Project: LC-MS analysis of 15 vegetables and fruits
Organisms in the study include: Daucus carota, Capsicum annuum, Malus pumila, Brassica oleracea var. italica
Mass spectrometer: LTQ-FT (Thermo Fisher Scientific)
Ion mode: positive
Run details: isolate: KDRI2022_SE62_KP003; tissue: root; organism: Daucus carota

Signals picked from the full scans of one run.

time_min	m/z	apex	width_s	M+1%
34.20	748.642	3.7e4	35	-
34.20	671.958	3.5e4	30	-
34.20	747.085	3.2e4	35	-
34.20	595.372	3.0e4	25	-
34.20	964.825	3.0e4	34	-
34.20	962.238	2.4e4	47	-
34.20	670.708	2.3e4	25	-
34.20	615.793	2.1e4	35	-
34.20	611.603	1.9e4	25	-
34.20	736.590	1.8e4	23	-
34.20	610.562	1.6e4	35	-
34.20	959.662	1.6e4	25	-
34.20	839.163	1.5e4	27	-
34.20	613.693	1.3e4	44	-
34.20	673.636	1.1e4	18	-
34.28	563.222	1.5e4	27	-
34.28	561.193	1.4e4	29	-
34.28	1381.070	1.4e4	87	-
34.36	349.055	5.2e4	37	-
34.36	367.065	3.6e4	37	-
34.36	623.205	2.3e4	17	-
34.41	649.295	3.5e4	13	-
34.41	389.107	2.3e4	21	-
34.41	718.292	1.4e4	17	-
34.41	311.127	1.3e4	13	-
34.41	405.021	9.8e3	22	-
34.48	707.183	3.6e4	62	35
34.48	406.134	3.6e4	17	-
34.48	344.181	1.1e4	13	-
34.53	283.175	3.0e4	19	-
34.53	462.232	2.9e4	22	-
34.53	265.143	1.9e4	13	-
34.53	436.342	1.7e4	120	-
34.53	843.411	1.1e4	28	-
34.53	454.228	1.0e4	14	-
34.58	385.094	1.8e4	32	-
34.58	300.201	1.1e4	14	-
34.63	513.136	4.2e4	20	-
34.63	858.264	2.6e4	20	-
34.72	786.932	5.3e4	18	-
34.72	656.279	4.7e4	14	-
34.72	656.112	3.9e4	18	-
34.72	579.180	1.8e4	23	-
34.72	613.688	8.0e3	49	-
34.81	487.142	2.4e4	19	-
34.81	368.227	2.1e4	19	-
34.81	463.191	1.4e4	19	-
34.81	357.212	1.4e4	19	-
34.88	396.259	1.4e4	23	-
34.88	736.590	9.4e3	86	-
34.88	350.327	7.0e3	100	-
35.03	346.128	5.1e4	17	-
35.03	382.207	2.5e4	20	-
35.03	410.238	1.6e4	12	-
35.03	325.091	7.6e3	28	-
35.10	343.102	1.9e4	19	-
35.10	234.097	9.3e3	15	-
35.10	391.343	4.6e3	77	-
35.16	962.243	1.2e4	41	-
35.16	437.344	7.9e3	69	-
35.21	455.115	3.8e4	19	-
35.21	471.089	3.6e4	19	-
35.21	718.251	1.6e4	20	-
35.27	600.215	4.1e4	17	-
35.27	841.116	8.9e3	26	-
35.35	516.197	5.2e4	19	-
35.35	318.118	1.8e4	19	-
35.35	305.268	5.8e3	101	-
35.44	673.644	5.5e3	55	-
35.64	234.133	1.1e4	20	-
35.64	789.186	5.5e3	37	-
35.72	843.091	1.6e4	34	-
35.72	364.341	4.3e3	24	-
35.79	300.090	3.2e4	18	-
35.86	577.166	1.6e4	25	-
35.86	145.049	1.2e4	97	-
35.86	379.099	1.1e4	16	-
35.86	395.073	8.6e3	17	-
35.94	359.134	3.3e4	18	-
35.94	427.156	2.9e4	16	-
35.94	397.089	2.8e4	21	-
35.94	381.115	2.6e4	18	-
35.94	404.191	1.9e4	21	-
36.00	455.131	5.0e4	14	22
36.00	434.201	4.2e4	17	-
36.00	818.268	3.8e4	17	-
36.00	399.164	3.6e4	17	-
36.00	521.200	1.9e4	21	-
36.00	312.164	8.8e3	17	-
36.04	556.237	4.8e4	26	29
36.04	343.101	2.2e4	22	-
36.04	341.138	1.8e4	22	-
36.04	462.232	1.7e4	17	-
36.09	398.201	3.9e4	20	16
36.09	376.159	1.3e4	17	-
36.23	317.086	1.1e4	21	-
36.28	327.201	3.7e4	18	-
36.28	344.227	2.0e4	13	-
36.34	736.573	1.4e4	71	-
36.34	433.027	8.6e3	15	-
36.34	672.795	7.5e3	34	-
36.39	919.177	4.3e4	15	-
36.39	521.234	2.8e4	26	-
36.39	918.175	2.3e4	12	-
36.39	747.086	2.3e4	89	-
36.39	486.043	1.8e4	15	-
36.39	676.600	1.2e4	31	-
36.39	1124.113	8.8e3	35	-
36.44	695.265	2.9e4	19	-
36.44	612.645	2.6e4	99	-
36.44	487.052	2.3e4	20	-
36.44	964.824	1.9e4	75	-
36.48	279.137	1.7e4	20	-
36.48	401.236	1.3e4	16	-
36.54	603.156	3.3e4	17	-
36.54	804.292	1.6e4	17	-
36.54	1122.344	1.0e4	36	-
36.54	195.088	5.2e3	44	-
36.54	205.070	4.3e3	27	-
36.61	575.175	3.0e4	23	-
36.61	344.133	1.0e4	15	-
36.66	546.217	5.3e4	15	-
36.66	523.141	4.7e4	15	-
36.66	539.115	4.2e4	15	-
36.66	145.049	1.2e4	148	-
36.73	516.197	1.9e4	15	-
36.73	294.264	8.5e3	70	-
36.79	312.166	1.0e4	16	-
36.79	392.287	7.9e3	62	-
36.79	199.030	5.7e3	30	-
36.86	437.346	5.8e3	27	-
36.93	487.191	6.3e4	16	-
36.93	459.180	1.6e4	16	-
36.93	589.175	1.2e4	16	-
36.93	385.095	6.0e3	29	-
36.93	966.120	5.0e3	33	-
36.93	199.988	4.8e3	22	-
37.00	846.078	7.7e3	26	-
37.06	339.201	1.2e4	29	-
37.06	360.149	7.2e3	44	-
37.06	305.267	5.1e3	37	-
37.12	163.060	1.1e4	134	-
37.12	201.075	8.6e3	123	-
37.17	1091.528	2.3e4	10	-
37.28	378.088	1.2e4	32	-
37.34	709.197	6.1e4	17	-
37.34	748.639	3.5e4	36	-
37.34	416.156	2.9e4	24	-
37.34	748.158	2.5e4	21	-
37.34	558.604	2.1e4	17	-
37.34	355.052	2.0e4	25	-
37.34	610.569	1.7e4	20	-
37.34	355.032	1.7e4	24	-
37.40	673.219	6.0e4	36	-
37.40	677.020	5.3e4	36	-
37.40	614.740	5.0e4	36	-
37.40	163.039	4.7e4	24	-
37.40	675.749	4.4e4	76	-
37.40	402.574	4.2e4	24	-
37.40	674.482	3.8e4	49	-
37.40	843.095	3.5e4	36	-
37.40	671.960	3.3e4	53	-
37.40	613.819	3.2e4	46	-
37.40	962.242	2.7e4	29	-
37.40	394.591	2.4e4	25	-
37.40	615.792	2.2e4	33	-
37.40	674.245	2.2e4	17	-
37.40	1125.868	1.4e4	30	-
37.40	471.069	1.3e4	21	-
37.40	454.017	1.3e4	32	-
37.45	747.140	6.2e4	25	-
37.45	551.122	5.7e4	24	52
37.45	377.083	5.4e4	36	-
37.45	753.163	5.4e4	24	-
37.45	905.215	4.9e4	21	-
37.45	1116.206	4.0e4	24	78
37.45	750.203	3.9e4	84	-
37.45	355.064	2.9e4	24	-
37.45	355.145	2.8e4	24	-
37.45	779.158	2.2e4	21	-
37.45	355.172	2.0e4	21	-
37.45	967.419	2.0e4	53	-
37.45	562.952	1.8e4	50	-
37.45	355.220	1.1e4	17	-
37.45	354.996	8.9e3	13	-
37.45	354.984	7.6e3	24	-
37.50	959.668	2.0e4	45	-
37.50	495.045	1.6e4	29	-
37.50	355.196	1.2e4	17	-
37.50	613.697	1.2e4	50	-
37.56	751.779	1.3e4	40	-
37.62	492.207	4.2e4	16	-
37.62	258.567	1.3e4	33	-
37.77	434.238	4.3e4	19	-
37.77	371.227	2.7e4	19	-
37.77	227.127	2.4e4	14	-
37.77	964.827	1.5e4	70	-
37.85	427.136	5.2e4	19	-
37.85	327.122	3.6e4	17	-
37.85	747.085	2.3e4	127	-
